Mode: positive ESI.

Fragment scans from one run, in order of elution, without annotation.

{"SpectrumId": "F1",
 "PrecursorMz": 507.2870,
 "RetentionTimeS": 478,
 "data": [[291.972, 21], [292.982, 70], [305.989, 53], [334.020, 34], [348.034, 40], [359.185, 18], [390.085, 281], [391.091, 28], [445.122, 21], [507.282, 999]]}

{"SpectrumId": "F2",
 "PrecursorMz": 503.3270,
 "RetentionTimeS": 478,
 "data": [[83.052, 86], [105.073, 126], [121.041, 128], [133.104, 96], [149.101, 80], [314.014, 78], [459.334, 999], [460.342, 273], [462.349, 111], [503.329, 325]]}

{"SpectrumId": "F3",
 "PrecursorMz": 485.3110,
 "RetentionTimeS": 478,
 "data": [[91.058, 326], [104.068, 50], [105.075, 204], [133.106, 999], [134.110, 75], [147.085, 38]]}

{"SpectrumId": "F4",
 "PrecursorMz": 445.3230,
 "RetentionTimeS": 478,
 "data": [[91.058, 650], [93.073, 999], [105.075, 799], [117.074, 510], [119.090, 488], [131.091, 717], [133.105, 514], [143.089, 671], [145.105, 661], [195.118, 537]]}

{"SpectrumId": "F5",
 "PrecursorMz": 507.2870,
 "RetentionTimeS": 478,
 "data": [[292.982, 30], [293.995, 21], [305.996, 40], [320.011, 23], [334.027, 45], [348.042, 23], [359.202, 19], [390.085, 217], [391.085, 27], [507.286, 999]]}

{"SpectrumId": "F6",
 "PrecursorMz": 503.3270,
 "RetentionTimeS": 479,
 "data": [[91.058, 161], [105.076, 177], [133.107, 394], [134.110, 104], [147.084, 194], [389.800, 110], [442.319, 130], [459.335, 999], [460.354, 268], [503.332, 503]]}

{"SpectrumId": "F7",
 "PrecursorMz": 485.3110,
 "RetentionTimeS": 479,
 "data": [[91.059, 404], [104.067, 59], [105.074, 355], [123.088, 24], [133.106, 999], [134.109, 97], [137.101, 33], [147.086, 58], [287.235, 21]]}

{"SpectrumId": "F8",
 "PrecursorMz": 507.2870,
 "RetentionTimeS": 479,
 "data": [[252.962, 16], [292.982, 40], [293.989, 20], [305.987, 29], [334.020, 33], [348.040, 21], [359.185, 16], [390.085, 194], [391.087, 19], [507.283, 999]]}

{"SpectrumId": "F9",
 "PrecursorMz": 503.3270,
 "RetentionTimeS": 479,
 "data": [[123.126, 165], [133.106, 507], [149.098, 340], [170.119, 247], [363.962, 150], [389.237, 215], [459.333, 999], [459.383, 152], [460.341, 210], [503.321, 334]]}

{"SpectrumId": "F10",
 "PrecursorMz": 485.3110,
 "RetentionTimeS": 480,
 "data": [[79.058, 24], [91.058, 268], [92.063, 40], [104.066, 30], [105.073, 207], [133.105, 999], [134.109, 91], [147.087, 48], [389.363, 27]]}

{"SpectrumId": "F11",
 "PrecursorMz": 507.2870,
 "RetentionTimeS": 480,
 "data": [[133.107, 17], [220.982, 17], [250.945, 24], [292.984, 45], [293.989, 23], [305.995, 36], [348.035, 26], [390.085, 232], [445.128, 17], [507.286, 999]]}

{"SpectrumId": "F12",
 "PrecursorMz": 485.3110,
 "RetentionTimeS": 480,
 "data": [[81.035, 45], [91.058, 279], [103.060, 77], [105.074, 370], [105.111, 35], [106.081, 39], [111.085, 44], [133.106, 999], [134.110, 165], [149.101, 34]]}

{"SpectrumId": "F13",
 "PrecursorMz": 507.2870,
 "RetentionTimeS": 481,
 "data": [[252.968, 22], [273.112, 27], [292.982, 61], [305.989, 53], [334.014, 33], [359.190, 34], [390.086, 238], [391.085, 37], [403.108, 16], [507.283, 999]]}

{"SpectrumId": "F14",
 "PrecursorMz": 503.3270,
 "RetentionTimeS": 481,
 "data": [[86.101, 458], [105.074, 197], [133.105, 422], [149.101, 244], [242.251, 230], [389.255, 212], [459.335, 411], [485.321, 154], [486.319, 154], [503.324, 999]]}

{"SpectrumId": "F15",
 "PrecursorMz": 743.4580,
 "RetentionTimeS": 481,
 "data": [[89.066, 21], [97.104, 33], [99.046, 36], [277.230, 18], [309.283, 50], [310.284, 55], [314.234, 29], [523.457, 24], [630.232, 19], [743.462, 999]]}

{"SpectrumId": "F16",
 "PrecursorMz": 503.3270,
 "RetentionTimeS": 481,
 "data": [[86.106, 140], [95.052, 111], [102.060, 165], [133.109, 552], [154.082, 240], [389.265, 133], [459.325, 999], [459.504, 131], [460.347, 206], [503.323, 375]]}

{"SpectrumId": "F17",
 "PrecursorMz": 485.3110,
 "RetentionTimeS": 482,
 "data": [[91.059, 228], [92.063, 77], [103.060, 66], [104.067, 54], [105.075, 356], [118.076, 63], [133.106, 999], [134.109, 383], [149.086, 54], [416.805, 74]]}

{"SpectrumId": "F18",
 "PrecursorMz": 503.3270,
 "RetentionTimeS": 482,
 "data": [[85.064, 361], [86.100, 107], [133.107, 239], [169.010, 82], [201.121, 92], [291.189, 101], [320.211, 73], [459.324, 285], [460.334, 149], [503.326, 999]]}

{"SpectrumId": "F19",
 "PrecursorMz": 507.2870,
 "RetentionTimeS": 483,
 "data": [[84.049, 76], [172.120, 44], [291.972, 57], [292.984, 111], [293.991, 43], [305.988, 174], [389.107, 70], [390.085, 327], [391.092, 45], [507.285, 999]]}

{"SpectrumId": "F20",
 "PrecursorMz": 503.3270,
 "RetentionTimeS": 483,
 "data": [[91.057, 134], [133.106, 141], [172.120, 97], [201.127, 93], [270.132, 90], [441.323, 136], [442.333, 90], [459.338, 999], [485.319, 161], [503.325, 829]]}

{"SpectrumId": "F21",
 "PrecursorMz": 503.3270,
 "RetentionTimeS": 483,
 "data": [[220.113, 131], [389.255, 314], [441.314, 183], [443.405, 122], [459.333, 548], [461.338, 183], [485.285, 96], [485.316, 332], [486.322, 107], [503.327, 999]]}

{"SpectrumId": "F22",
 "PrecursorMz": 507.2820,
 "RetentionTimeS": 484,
 "data": [[217.147, 86], [292.975, 156], [292.987, 139], [292.998, 161], [293.985, 107], [348.039, 123], [390.084, 487], [391.090, 317], [408.112, 91], [507.287, 999]]}

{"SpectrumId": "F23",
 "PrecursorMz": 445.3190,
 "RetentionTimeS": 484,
 "data": [[91.059, 506], [93.072, 691], [95.089, 607], [105.075, 999], [119.090, 525], [131.090, 578], [133.107, 547], [143.091, 684], [145.107, 884], [171.125, 756]]}

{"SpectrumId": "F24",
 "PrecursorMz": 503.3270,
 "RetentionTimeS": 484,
 "data": [[222.143, 92], [408.076, 90], [409.314, 72], [441.342, 71], [442.321, 72], [459.329, 297], [460.333, 260], [485.290, 71], [486.320, 168], [503.326, 999]]}

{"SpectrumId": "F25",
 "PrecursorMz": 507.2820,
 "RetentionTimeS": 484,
 "data": [[81.069, 158], [85.038, 62], [87.028, 66], [248.026, 152], [250.931, 112], [292.994, 67], [314.049, 107], [390.080, 433], [442.082, 73], [507.287, 999]]}

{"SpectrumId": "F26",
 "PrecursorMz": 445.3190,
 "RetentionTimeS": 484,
 "data": [[91.058, 790], [105.074, 797], [130.081, 475], [143.091, 599], [145.108, 999], [155.091, 712], [159.123, 518], [169.109, 655], [183.123, 522], [209.137, 462]]}

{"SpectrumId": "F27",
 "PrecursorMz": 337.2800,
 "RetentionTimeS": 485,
 "data": [[67.058, 395], [69.074, 227], [79.057, 526], [81.074, 895], [91.060, 212], [93.074, 564], [95.088, 999], [105.072, 269], [107.090, 303], [133.107, 227]]}

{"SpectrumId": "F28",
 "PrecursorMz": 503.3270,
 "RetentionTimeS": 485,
 "data": [[115.059, 128], [133.107, 136], [149.100, 105], [159.123, 117], [389.253, 161], [441.333, 242], [459.334, 635], [460.341, 168], [485.301, 98], [503.327, 999]]}

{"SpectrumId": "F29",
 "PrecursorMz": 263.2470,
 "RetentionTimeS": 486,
 "data": [[77.044, 314], [79.056, 420], [81.068, 397], [81.075, 999], [91.059, 615], [93.078, 324], [95.089, 979], [105.078, 201], [109.106, 418], [149.141, 189]]}

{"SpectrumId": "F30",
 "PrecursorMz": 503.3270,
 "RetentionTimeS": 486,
 "data": [[91.059, 612], [109.067, 408], [127.070, 288], [133.106, 963], [149.100, 424], [150.104, 347], [153.092, 264], [463.334, 184], [485.309, 413], [503.321, 999]]}

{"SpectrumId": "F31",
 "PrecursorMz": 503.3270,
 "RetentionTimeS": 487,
 "data": [[85.069, 144], [91.057, 549], [92.060, 147], [109.070, 120], [111.085, 136], [133.106, 999], [134.110, 222], [149.102, 715], [153.095, 155], [503.321, 415]]}

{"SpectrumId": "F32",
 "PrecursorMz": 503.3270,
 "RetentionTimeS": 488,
 "data": [[85.068, 81], [91.058, 536], [105.074, 86], [111.086, 150], [127.080, 89], [133.107, 999], [134.110, 136], [149.102, 491], [150.100, 111], [503.321, 82]]}

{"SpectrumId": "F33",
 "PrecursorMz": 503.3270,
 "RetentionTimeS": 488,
 "data": [[79.059, 110], [85.069, 82], [91.058, 414], [105.075, 91], [111.085, 98], [127.080, 152], [133.106, 999], [134.111, 132], [149.103, 475], [153.098, 87]]}

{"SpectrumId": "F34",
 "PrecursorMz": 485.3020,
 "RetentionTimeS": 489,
 "data": [[91.058, 658], [92.062, 43], [104.066, 42], [105.074, 162], [133.106, 999], [133.137, 33], [134.109, 113], [147.086, 34], [149.101, 32]]}

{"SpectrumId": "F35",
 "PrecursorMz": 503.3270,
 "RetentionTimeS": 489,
 "data": [[91.058, 380], [105.071, 81], [111.085, 129], [127.083, 106], [133.106, 999], [134.110, 166], [147.084, 76], [149.101, 484], [150.103, 85], [503.321, 205]]}

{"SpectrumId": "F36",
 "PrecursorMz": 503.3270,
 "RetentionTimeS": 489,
 "data": [[81.074, 106], [91.059, 346], [105.074, 109], [127.081, 129], [133.106, 999], [134.107, 204], [149.102, 569], [359.192, 112], [459.344, 81], [503.321, 204]]}

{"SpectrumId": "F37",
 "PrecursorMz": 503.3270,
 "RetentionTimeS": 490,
 "data": [[79.059, 98], [91.057, 437], [111.086, 203], [127.080, 139], [133.105, 999], [134.109, 169], [149.101, 420], [389.245, 140], [459.334, 113], [503.321, 334]]}

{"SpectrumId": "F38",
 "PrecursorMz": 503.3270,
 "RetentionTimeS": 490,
 "data": [[91.058, 409], [105.075, 122], [127.081, 122], [133.106, 999], [134.110, 211], [149.102, 689], [153.096, 126], [389.256, 117], [459.331, 118], [503.328, 154]]}

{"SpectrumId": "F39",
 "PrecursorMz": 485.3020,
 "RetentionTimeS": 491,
 "data": [[91.058, 683], [92.061, 44], [104.066, 48], [105.074, 177], [133.106, 999], [133.137, 33], [134.109, 111], [147.085, 38], [149.101, 29]]}

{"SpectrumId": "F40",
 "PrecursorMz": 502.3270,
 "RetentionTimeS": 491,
 "data": [[85.069, 79], [91.058, 441], [105.075, 94], [111.085, 80], [127.081, 114], [133.106, 999], [134.109, 88], [149.101, 538], [150.106, 60], [153.092, 61]]}

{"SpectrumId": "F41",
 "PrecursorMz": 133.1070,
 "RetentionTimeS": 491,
 "data": [[65.041, 170], [77.041, 759], [78.051, 330], [79.054, 102], [91.058, 999], [92.060, 94], [103.058, 971], [104.066, 316], [105.069, 206], [115.055, 245]]}

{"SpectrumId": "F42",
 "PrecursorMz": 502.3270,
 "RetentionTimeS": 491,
 "data": [[91.059, 365], [105.075, 82], [111.085, 104], [133.106, 999], [134.108, 71], [147.084, 78], [149.101, 441], [150.104, 59], [153.097, 84], [171.106, 145]]}

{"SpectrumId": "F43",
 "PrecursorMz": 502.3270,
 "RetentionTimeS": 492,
 "data": [[79.059, 59], [91.057, 421], [93.074, 64], [105.075, 142], [127.079, 143], [133.106, 999], [134.109, 119], [149.102, 500], [153.097, 59], [171.108, 92]]}

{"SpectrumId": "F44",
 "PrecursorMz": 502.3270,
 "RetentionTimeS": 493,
 "data": [[79.059, 94], [91.058, 294], [111.085, 133], [127.080, 127], [133.106, 999], [134.111, 113], [147.085, 73], [149.101, 443], [153.097, 82], [171.107, 72]]}

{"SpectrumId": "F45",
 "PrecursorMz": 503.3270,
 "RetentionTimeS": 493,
 "data": [[91.058, 392], [105.074, 143], [111.083, 104], [127.082, 146], [133.105, 999], [134.107, 144], [147.085, 86], [149.100, 648], [153.098, 104], [503.321, 142]]}

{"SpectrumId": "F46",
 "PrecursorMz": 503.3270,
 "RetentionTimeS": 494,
 "data": [[79.057, 85], [85.068, 94], [91.059, 277], [127.081, 107], [133.105, 999], [134.109, 105], [149.101, 472], [153.096, 104], [389.258, 86], [503.324, 154]]}

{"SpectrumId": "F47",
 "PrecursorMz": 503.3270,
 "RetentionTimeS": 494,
 "data": [[91.058, 429], [105.074, 156], [127.080, 142], [133.106, 999], [134.110, 303], [149.101, 579], [153.096, 121], [389.254, 232], [441.329, 296], [503.326, 531]]}

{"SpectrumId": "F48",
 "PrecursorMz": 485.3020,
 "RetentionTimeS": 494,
 "data": [[91.058, 640], [92.062, 37], [104.066, 40], [105.074, 148], [133.106, 999], [134.109, 104], [147.086, 34], [149.100, 29]]}

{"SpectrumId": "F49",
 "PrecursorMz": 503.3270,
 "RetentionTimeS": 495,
 "data": [[79.056, 141], [91.057, 565], [105.075, 153], [127.080, 180], [133.106, 999], [149.101, 505], [389.256, 466], [441.322, 219], [459.336, 183], [503.325, 789]]}

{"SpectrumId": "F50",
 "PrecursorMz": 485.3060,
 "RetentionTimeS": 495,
 "data": [[91.058, 639], [92.063, 36], [104.066, 32], [105.074, 144], [133.106, 999], [134.109, 98], [147.086, 36], [149.101, 24]]}

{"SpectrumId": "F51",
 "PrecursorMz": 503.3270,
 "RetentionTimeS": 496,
 "data": [[91.059, 178], [133.106, 275], [149.100, 153], [389.256, 561], [390.259, 102], [441.324, 332], [442.334, 91], [459.335, 189], [485.314, 163], [503.327, 999]]}

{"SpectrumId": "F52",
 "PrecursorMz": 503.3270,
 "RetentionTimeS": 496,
 "data": [[133.105, 166], [149.103, 75], [389.256, 477], [390.261, 161], [441.325, 331], [459.336, 248], [460.337, 79], [485.314, 160], [486.319, 75], [503.327, 999]]}

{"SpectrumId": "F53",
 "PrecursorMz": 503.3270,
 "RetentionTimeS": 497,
 "data": [[133.107, 101], [149.102, 63], [309.189, 77], [389.255, 615], [390.257, 147], [441.324, 368], [459.336, 228], [460.341, 87], [485.315, 181], [503.326, 999]]}

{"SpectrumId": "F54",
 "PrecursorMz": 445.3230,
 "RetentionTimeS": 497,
 "data": [[91.058, 832], [93.074, 577], [105.074, 999], [119.090, 498], [131.090, 472], [143.089, 560], [145.106, 820], [157.105, 499], [171.121, 489], [183.121, 496]]}

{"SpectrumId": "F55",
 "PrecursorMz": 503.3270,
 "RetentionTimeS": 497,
 "data": [[133.107, 80], [309.190, 49], [389.254, 605], [390.257, 125], [441.324, 326], [442.326, 75], [459.333, 233], [460.338, 86], [485.313, 167], [503.325, 999]]}

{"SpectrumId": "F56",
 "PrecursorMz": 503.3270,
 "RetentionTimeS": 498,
 "data": [[91.056, 50], [133.106, 75], [389.255, 548], [390.259, 137], [441.325, 346], [442.328, 108], [459.337, 251], [460.341, 90], [485.314, 185], [503.326, 999]]}

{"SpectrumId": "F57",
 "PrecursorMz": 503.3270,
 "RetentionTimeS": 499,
 "data": [[91.056, 49], [133.106, 80], [309.192, 55], [389.255, 564], [390.261, 119], [441.325, 382], [442.326, 105], [459.336, 276], [485.314, 227], [503.325, 999]]}

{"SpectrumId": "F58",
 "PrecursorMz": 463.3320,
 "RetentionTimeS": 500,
 "data": [[91.058, 859], [93.073, 639], [95.090, 454], [105.074, 659], [107.091, 437], [119.089, 718], [131.090, 495], [143.088, 456], [145.107, 999], [197.139, 460]]}

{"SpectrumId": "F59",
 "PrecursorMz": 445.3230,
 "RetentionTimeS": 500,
 "data": [[91.057, 525], [95.090, 453], [105.074, 690], [119.091, 554], [131.089, 467], [143.091, 557], [145.107, 999], [159.123, 510], [183.122, 407], [195.121, 416]]}

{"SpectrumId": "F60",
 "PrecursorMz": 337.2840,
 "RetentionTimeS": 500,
 "data": [[67.058, 341], [79.059, 277], [81.073, 957], [91.058, 471], [93.073, 560], [95.090, 999], [105.075, 310], [107.090, 188], [109.105, 342], [119.090, 206]]}
